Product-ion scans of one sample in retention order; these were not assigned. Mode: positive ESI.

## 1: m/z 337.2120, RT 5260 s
**Dominant, 70-100%** 319.2517
**Minor, 10-30%** 291.2755 149.0840 295.3168 267.0158 261.2505
**Trace, 0-10%** 209.2102 216.1757 189.2318 252.1710 235.2779 167.1249 203.1866 162.1514 237.2963 305.1664 255.0042 99.0744 125.1313 280.2283 245.2560

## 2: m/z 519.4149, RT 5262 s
**Dominant, 70-100%** 501.6755
**Major, 30-70%** 461.4005
**Minor, 10-30%** 502.5261 303.2254 477.1822 406.1034 403.0068 483.4399 333.0750 311.2884 349.2728 305.0118 123.1021 319.7062 351.3926
**Trace, 0-10%** 213.2362 239.2397 313.1074 489.1859 137.1358 479.1902 178.8828

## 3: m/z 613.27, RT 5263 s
**Dominant, 70-100%** 596.2867
**Major, 30-70%** 595.4492 239.2904
**Minor, 10-30%** 339.9947
**Trace, 0-10%** 555.5012 528.0558 264.2817 357.1718 356.2775 355.1193 553.2606 358.3241 514.2902 446.1925 223.2386 413.2577 359.2078 281.0704 528.9482 586.4979

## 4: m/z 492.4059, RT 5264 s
**Dominant, 70-100%** 447.4596
**Major, 30-70%** 475.3341
**Minor, 10-30%** 483.7509 474.4246 270.3190 434.3080 436.0493
**Trace, 0-10%** 475.9563 432.2314 433.4508 332.6663 407.2973 460.1841 306.3778 357.3470 464.1590 450.3323 126.0510 308.2334 261.0093 337.2432 380.1234

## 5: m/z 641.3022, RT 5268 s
**Dominant, 70-100%** 624.4535
**Major, 30-70%** 267.2801 623.8502
**Minor, 10-30%** 340.0829 622.7511
**Trace, 0-10%** 581.3370 249.2607 606.0416 337.2866 524.5913 455.4655 411.3400 414.6757 179.1871 340.7948 283.2998 627.0446 582.5216 543.1113

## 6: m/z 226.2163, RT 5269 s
**Dominant, 70-100%** 208.2497
**Major, 30-70%** 180.2247 209.1722 185.0324 166.1925
**Trace, 0-10%** 123.0766 178.9897 127.0378 186.0739 184.1038 165.1190 150.0739 126.1392 170.1891 181.1425 136.0900 181.9967 156.0787 71.0072 124.9128

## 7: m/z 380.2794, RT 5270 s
**Dominant, 70-100%** 362.3639 363.1949
**Major, 30-70%** 108.0729
**Minor, 10-30%** 320.2601 324.1809 292.2654 345.3341 295.1384 352.2700 323.1359 339.2847 366.6899 348.2318 219.0898 248.2788
**Trace, 0-10%** 344.4276 244.0063 230.0901 325.3721 228.1598 319.0635 281.2155

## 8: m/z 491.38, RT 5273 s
**Dominant, 70-100%** 473.4951 483.1185
**Major, 30-70%** 307.1596 474.4848 432.7691 431.1353 421.5082 406.0269
**Minor, 10-30%** 323.3811 435.3239 224.0844 383.3346 433.4641 447.4459 358.1791 407.0115 245.1857 375.2522 460.9237 450.2567 468.2698 414.3414

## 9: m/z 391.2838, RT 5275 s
**Dominant, 70-100%** 148.9955 279.1159
**Minor, 10-30%** 113.0790 167.0308 71.1002 261.0535

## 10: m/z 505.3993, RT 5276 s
**Dominant, 70-100%** 497.0457 487.5159
**Major, 30-70%** 488.5634 263.2667
**Minor, 10-30%** 447.2995 478.4827 420.1393 462.2768 420.9296 338.7360 377.4297 366.9849 141.1169 299.1049 185.1293 407.8752 463.6993 285.0076 422.3466 493.4440 283.1512 343.3279

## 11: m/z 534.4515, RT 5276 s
**Dominant, 70-100%** 474.8725
**Major, 30-70%** 415.8609
**Minor, 10-30%** 475.8745 492.8816 288.9085 347.9240 431.8563 416.8631
**Trace, 0-10%** 300.9100 296.3323 302.9116 356.8457 243.8938 390.8582 389.8438 92.8735 428.3227 286.0880

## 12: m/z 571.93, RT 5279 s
**Dominant, 70-100%** 562.9035
**Major, 30-70%** 554.4549 555.3741 431.1982
**Minor, 10-30%** 372.3725 536.4948 432.1618 553.3647 511.2354 487.3218 383.2622 272.8510
**Trace, 0-10%** 563.5604 300.0905 424.2360 291.8886 367.2908 513.2650 512.3885 265.2513 514.3008 537.3055

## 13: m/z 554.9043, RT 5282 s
**Dominant, 70-100%** 537.8605
**Minor, 10-30%** 536.6381
**Trace, 0-10%** 470.2142 469.2539 298.3736 297.3569

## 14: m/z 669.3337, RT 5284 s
**Dominant, 70-100%** 652.2230 295.3288
**Major, 30-70%** 340.0054
**Minor, 10-30%** 651.0280 277.3216 550.8494 552.7427
**Trace, 0-10%** 436.2301 551.9650 652.9182 283.2059 534.7907 610.1563 447.3073 641.5771

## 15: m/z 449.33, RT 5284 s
**Dominant, 70-100%** 141.1330 290.1282 291.1673 142.1408
**Major, 30-70%** 308.3253 289.0650
**Minor, 10-30%** 309.2592 99.0923 143.1492
**Trace, 0-10%** 150.1454 432.4304 389.4648 433.3466 149.0516 371.3095 307.2855 393.1615 405.6674 281.3458 391.3083 417.4439 83.8790

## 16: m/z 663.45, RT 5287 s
**Dominant, 70-100%** 551.3284 495.2653
**Major, 30-70%** 607.3911
**Trace, 0-10%** 663.4535 439.2027

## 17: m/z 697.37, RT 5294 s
**Dominant, 70-100%** 323.3063 680.1202
**Major, 30-70%** 340.0696
**Minor, 10-30%** 305.3224 679.0007 311.3791 580.7720
**Trace, 0-10%** 680.9004 312.3800 661.5400 639.3831 573.4578 612.9406 559.8566 636.6660 610.4569 529.0786 599.8605 666.5634 369.2802 469.3594 688.0591

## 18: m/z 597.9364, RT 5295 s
**Dominant, 70-100%** 581.5421
**Major, 30-70%** 580.2903 513.1677 579.4222 539.2941 537.5940 540.4331
**Minor, 10-30%** 526.6889 517.4781 559.6680 352.9489 541.3986 462.1186 534.5358 431.8283 553.3420 399.2433 438.2355 333.3866 283.1875 469.4156 494.5397

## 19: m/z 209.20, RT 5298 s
**Dominant, 70-100%** 149.0063 191.0559
**Major, 30-70%** 166.9833
**Trace, 0-10%** 190.0735 167.8455

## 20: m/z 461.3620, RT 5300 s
**Dominant, 70-100%** 289.1131 141.1008 303.1170
**Major, 30-70%** 155.0987 307.2304 99.1078 321.2208 85.0758
**Minor, 10-30%** 149.0285
**Trace, 0-10%** 113.1267 83.1170 167.0869 443.4230 403.3111 401.1129

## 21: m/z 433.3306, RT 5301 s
**Dominant, 70-100%** 275.1320 289.1503 141.1359 127.0749
**Major, 30-70%** 85.0808
**Minor, 10-30%** 307.2447 293.2344 149.0353 415.3048
**Trace, 0-10%** 416.2381 375.2826 322.9913 320.9994 374.3235 373.1832 319.2559 397.0715 154.0869

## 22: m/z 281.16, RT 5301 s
**Dominant, 70-100%** 150.0267 151.0281
**Major, 30-70%** 149.0237
**Minor, 10-30%** 224.9085 241.9915 132.0987 206.9003 208.9558

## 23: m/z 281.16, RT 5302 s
**Dominant, 70-100%** 207.0323
**Major, 30-70%** 206.0720
**Minor, 10-30%** 205.0543 151.1266 150.0741 263.2360
**Trace, 0-10%** 148.9733 264.3237 181.9979 235.1856 97.1312 245.1668 246.2126 193.2220

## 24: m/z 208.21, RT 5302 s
**Dominant, 70-100%** 208.2061
**Trace, 0-10%** 100.1118

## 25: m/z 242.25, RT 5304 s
**Dominant, 70-100%** 184.1631
**Major, 30-70%** 182.0579 196.2225
**Minor, 10-30%** 156.1088 143.1831 225.2316 183.1073
**Trace, 0-10%** 172.1470 169.1911 163.0190 199.1827 168.1504 127.1634 113.0987 171.1115 89.0599 215.1716 200.0701

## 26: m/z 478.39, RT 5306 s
**Dominant, 70-100%** 419.8526
**Minor, 10-30%** 360.8389 322.9145 304.9046
**Trace, 0-10%** 102.1276 418.8580 167.9934 263.8997

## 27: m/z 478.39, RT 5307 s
**Dominant, 70-100%** 461.2106 460.3015
**Major, 30-70%** 418.9341 420.1015
**Minor, 10-30%** 421.2473 168.0095 393.9228 294.3192 392.9678 374.6739 296.2265 446.9005 376.4286 436.7806 359.2867 462.4136 370.3605
**Trace, 0-10%** 391.1343 377.3321 337.3541 308.2738 319.1737

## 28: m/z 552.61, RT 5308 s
**Dominant, 70-100%** 534.5891
**Major, 30-70%** 535.7215 296.3268
**Minor, 10-30%** 496.3607
**Trace, 0-10%** 352.3650 270.2571

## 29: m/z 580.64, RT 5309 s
**Dominant, 70-100%** 562.6548
**Major, 30-70%** 563.6599
**Minor, 10-30%** 301.1327 302.1809 324.3708 312.3069
**Trace, 0-10%** 352.4325 268.2960 300.3180 525.1985

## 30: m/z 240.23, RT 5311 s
**Dominant, 70-100%** 181.9865 194.2439 181.1089
**Major, 30-70%** 180.1703 141.1058 86.0749
**Minor, 10-30%** 223.2037 179.2112 195.1755 136.1291 165.1361 236.2660 140.0685 170.1564 205.9706
**Trace, 0-10%** 155.2050 204.1728 123.1632 184.1126 138.1609 197.1029 112.0829

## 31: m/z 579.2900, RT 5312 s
**Dominant, 70-100%** 301.1446
**Minor, 10-30%** 562.6349
**Trace, 0-10%** 296.3496

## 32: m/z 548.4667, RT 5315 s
**Dominant, 70-100%** 531.2041
**Major, 30-70%** 462.9995 530.1566 490.3004
**Minor, 10-30%** 488.0911 306.2641 312.3385 532.0387 507.1752 265.2592 285.2927 345.1602 489.2220 376.4485 418.9946 268.9684 506.3618 493.4500 243.2502 417.2124
**Trace, 0-10%** 513.2763 275.0944

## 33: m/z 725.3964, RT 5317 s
**Dominant, 70-100%** 608.7681 351.3518
**Major, 30-70%** 708.4579 666.5988 707.8254 339.9745
**Minor, 10-30%** 333.3765 581.0507 707.0738 667.5373 715.9252 627.6229 454.3582 637.6564
**Trace, 0-10%** 274.0483 717.3170 679.6649 365.2977 684.3997 681.3367 638.5581 364.2755

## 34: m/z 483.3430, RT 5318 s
**Dominant, 70-100%** 466.4424 465.3331
**Major, 30-70%** 329.3059 423.3075 343.1880 474.8214
**Minor, 10-30%** 425.0465 437.8640 399.2830 171.1333 424.1873 227.1816 397.9819 382.1328 344.1758 426.1565
**Trace, 0-10%** 369.3905 301.1575 347.1638 283.2540 447.3017 467.4064

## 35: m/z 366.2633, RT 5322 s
**Dominant, 70-100%** 197.0598
**Minor, 10-30%** 321.2955 192.1086 313.9567 272.1156 116.8470 142.0041
**Trace, 0-10%** 362.7798 277.8560 101.8736 135.9921 197.1557

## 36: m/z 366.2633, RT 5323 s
**Dominant, 70-100%** 349.1866 309.1291 348.2946
**Major, 30-70%** 321.1212 322.3710
**Minor, 10-30%** 267.2091 308.1498 128.1507 314.1837 272.9436 244.1465 180.0431 223.2360 340.0385 281.8668 228.2080 201.0364 142.1316 279.1484
**Trace, 0-10%** 226.1251 303.0510 258.1593

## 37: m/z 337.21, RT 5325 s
**Dominant, 70-100%** 319.2622 320.1601
**Minor, 10-30%** 295.2939 278.2779 253.0907 237.0707 292.3065 249.1855 221.0504 178.9546 125.0053 219.1989
**Trace, 0-10%** 94.0232 121.1536 171.1710 300.9730 277.2243 298.8889 165.1445 235.1149 227.2644 280.9985

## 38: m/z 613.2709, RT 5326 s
**Dominant, 70-100%** 596.2146
**Major, 30-70%** 239.2820 340.1297
**Trace, 0-10%** 594.8653 357.1768 356.1850 597.2347 358.0781 367.3867 283.1642 553.5869 584.3561 539.3904 355.1550 329.9812 557.4648 593.7358 555.4445 604.2944 470.2892 374.2929 495.8742

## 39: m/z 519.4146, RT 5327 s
**Dominant, 70-100%** 461.2039 503.1863
**Major, 30-70%** 329.2735 510.4246 513.5546 208.2549 484.5051 327.2180 457.5360 436.2875 407.8799 111.1187 511.4436 328.3252
**Minor, 10-30%** 249.0870 419.5012 257.9464 459.8163 492.7705 228.9151 429.4547 137.1738

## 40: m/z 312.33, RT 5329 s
**Dominant, 70-100%** 312.3346
**Minor, 10-30%** 226.9594 295.2703 294.3320
**Trace, 0-10%** 257.2877 252.2297 141.0595 205.1979 183.2196 255.3066 195.0098 230.0010 212.1905 270.1223 276.2292 303.0494 125.0869 211.0359 193.9100 202.0495 176.1836 165.2030

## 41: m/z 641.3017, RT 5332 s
**Dominant, 70-100%** 624.1287
**Major, 30-70%** 267.3058
**Minor, 10-30%** 340.0626 622.7577
**Trace, 0-10%** 283.3505 581.6979 284.2797 557.0150 524.7280 580.4629 229.2549 468.4288

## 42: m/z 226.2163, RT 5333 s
**Dominant, 70-100%** 208.1891 180.2086 166.1797
**Major, 30-70%** 209.2220 167.2047 58.0891
**Minor, 10-30%** 141.1186 140.1563 185.0534 186.1616
**Trace, 0-10%** 168.1361 127.1668 184.0017 141.9324 139.1738 126.1524 128.1630 202.9533 144.0593 170.1339 137.1629

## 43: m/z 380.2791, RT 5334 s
**Dominant, 70-100%** 362.3024
**Major, 30-70%** 321.9639 363.3337
**Minor, 10-30%** 294.0587 325.1187 295.1412 181.0115 322.9431 243.9257 324.1469 253.2966 108.0158 195.0164
**Trace, 0-10%** 229.2328 278.3405 345.2106 342.0060 226.1069 250.2511 109.1315 268.2267 320.3637

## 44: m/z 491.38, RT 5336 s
**Dominant, 70-100%** 473.4263
**Major, 30-70%** 435.2788 270.3133 379.3069 406.0572 455.2389 474.4105
**Minor, 10-30%** 179.1163 434.4010 431.6588 415.4787 332.2114 219.0850 456.3253 449.6727 432.4564 417.4954 407.1083 401.4345 282.2449 349.2890 351.2910

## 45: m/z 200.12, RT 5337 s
**Dominant, 70-100%** 183.1148
**Major, 30-70%** 103.1291 159.0202 182.1440 154.0576
**Minor, 10-30%** 160.0015 140.0435 172.2160 143.1164 128.9440 98.1355 142.1198
**Trace, 0-10%** 114.0082 59.0209

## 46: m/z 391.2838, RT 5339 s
**Dominant, 70-100%** 149.0003 279.0729
**Major, 30-70%** 113.0613
**Minor, 10-30%** 167.0003 71.0641 261.0030

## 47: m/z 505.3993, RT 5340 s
**Dominant, 70-100%** 487.5076
**Major, 30-70%** 488.6572 445.4302
**Minor, 10-30%** 447.3624 483.9841 462.3391 463.0100 448.6639 203.1139 369.9008
**Trace, 0-10%** 387.2188 347.1402 431.8967 420.8326 375.3001 315.3682 281.1171 441.3658 253.2070 239.2931 332.2808 105.0817

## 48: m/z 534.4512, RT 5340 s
**Dominant, 70-100%** 474.8726
**Major, 30-70%** 415.8609
**Minor, 10-30%** 475.8725 288.9087 347.9235 300.9110 492.8821 302.9061 356.8492 322.9120
**Trace, 0-10%** 296.3302 434.2912 175.9131 336.6569 221.8141

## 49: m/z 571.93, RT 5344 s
**Dominant, 70-100%** 563.0429
**Major, 30-70%** 554.4337
**Minor, 10-30%** 555.4769 431.1066 513.4985 432.1359 514.4338 537.4160 564.0121
**Trace, 0-10%** 516.3099 383.3113 355.3640 435.6940 283.0767 528.1111 381.2774 452.3629 340.1885 487.0550 423.2496 272.9456 350.4242

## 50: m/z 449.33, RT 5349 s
**Dominant, 70-100%** 141.1230 290.1891 291.1689
**Major, 30-70%** 142.1009 309.3596
**Minor, 10-30%** 289.1512 85.1127 308.2997 99.1350 431.4103 307.2348
**Trace, 0-10%** 391.2621 405.1836 149.1039 432.5043 413.3607 150.0502 389.3064 393.1481 326.2960 364.1312 392.3876

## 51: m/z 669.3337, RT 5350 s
**Dominant, 70-100%** 652.1824 295.2385
**Minor, 10-30%** 340.0114 277.2790
**Trace, 0-10%** 552.5338 650.9633 311.3734 550.7557 151.1401 370.4031 412.4675 436.0906 659.1367 291.2686 608.5274

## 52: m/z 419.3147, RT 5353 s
**Dominant, 70-100%** 275.0544
**Major, 30-70%** 85.1224 289.1750 360.8766 293.2185
**Minor, 10-30%** 149.0585 141.1468 401.2612 261.2286 113.1061 363.4062
**Trace, 0-10%** 166.9917 377.0649 390.2748 283.2779 301.2560 279.1281 303.0625 276.1253 373.2775 375.1098 383.4212

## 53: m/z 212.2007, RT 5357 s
**Dominant, 70-100%** 195.1990 57.9596 166.1884
**Major, 30-70%** 155.1805 194.2127 152.1925 180.1882
**Minor, 10-30%** 138.1786 83.1168 171.1257
**Trace, 0-10%** 118.8487 136.0919 196.2216 112.1490 170.1227 105.1342

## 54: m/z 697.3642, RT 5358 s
**Dominant, 70-100%** 323.4022
**Major, 30-70%** 680.4639
**Minor, 10-30%** 580.8030 340.0800 679.1585 679.8009 305.3078
**Trace, 0-10%** 311.2400 639.8536 677.7478 552.8085 639.1020 550.5540 599.5999 641.3609 585.4954 637.4357 440.7354 596.3118 611.7502 439.2599 571.5139

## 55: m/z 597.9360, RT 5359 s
**Dominant, 70-100%** 580.3243 581.6360
**Major, 30-70%** 513.2203 539.2737
**Minor, 10-30%** 505.6763 497.2997 199.1579 341.3118 331.3181 538.2028 551.3689 560.1946 437.1365 443.2790 425.4832 579.3840 454.8716 562.5585 537.3174 284.2093 540.5944 543.1947

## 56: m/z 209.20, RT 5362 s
**Dominant, 70-100%** 149.0257 191.0899
**Major, 30-70%** 167.0307
**Minor, 10-30%** 139.1681
**Trace, 0-10%** 189.9010 100.1210

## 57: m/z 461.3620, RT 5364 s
**Dominant, 70-100%** 289.1580 141.1041 303.1549
**Major, 30-70%** 155.1248 85.1055 307.2456 99.0802 321.3050
**Minor, 10-30%** 149.0755
**Trace, 0-10%** 403.2061 443.4162 404.4897 445.1367

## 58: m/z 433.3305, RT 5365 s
**Dominant, 70-100%** 289.1440 275.0855 127.0804 141.1016
**Major, 30-70%** 293.1711
**Minor, 10-30%** 307.2026 99.1275 149.0300
**Trace, 0-10%** 415.2862 321.0063 375.2959 416.3036 287.8539 424.8385 372.6687

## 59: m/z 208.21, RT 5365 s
**Dominant, 70-100%** 208.2060
**Minor, 10-30%** 208.1695
**Trace, 0-10%** 207.1944 208.1369 208.2452

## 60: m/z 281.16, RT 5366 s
**Dominant, 70-100%** 151.0280 150.0266
**Major, 30-70%** 149.0231
**Minor, 10-30%** 180.0647 177.8564

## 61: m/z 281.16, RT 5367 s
**Dominant, 70-100%** 207.0871
**Major, 30-70%** 206.0438
**Minor, 10-30%** 150.0731 205.0671 151.0732 263.2500
**Trace, 0-10%** 264.3214 149.1298 235.2691 245.1040 239.2672 155.1116 221.1383 180.1884

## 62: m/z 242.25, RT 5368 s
**Dominant, 70-100%** 184.1986
**Major, 30-70%** 182.0725 143.1006 101.0732
**Minor, 10-30%** 224.2378 196.2489 183.0163 86.1046 200.1644
**Trace, 0-10%** 225.2830 194.1756 214.0854 156.1874 127.1451 197.9166 169.1125 110.9460 188.2113 207.9435 161.1184

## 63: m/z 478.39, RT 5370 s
**Dominant, 70-100%** 419.8526
**Minor, 10-30%** 360.8389 304.9043 322.9147
**Trace, 0-10%** 102.1276 263.9023 167.9938 418.8562

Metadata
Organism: Homo sapiens
Acquired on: LTQ Orbitrap Velos
Study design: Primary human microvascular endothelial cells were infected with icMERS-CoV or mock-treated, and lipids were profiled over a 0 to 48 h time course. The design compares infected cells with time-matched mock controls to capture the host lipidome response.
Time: 48 h
Method: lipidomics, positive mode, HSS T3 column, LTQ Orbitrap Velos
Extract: MPLEx chloroform phase (lipids)
Material: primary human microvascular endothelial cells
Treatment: icMERS-CoV infection
Project: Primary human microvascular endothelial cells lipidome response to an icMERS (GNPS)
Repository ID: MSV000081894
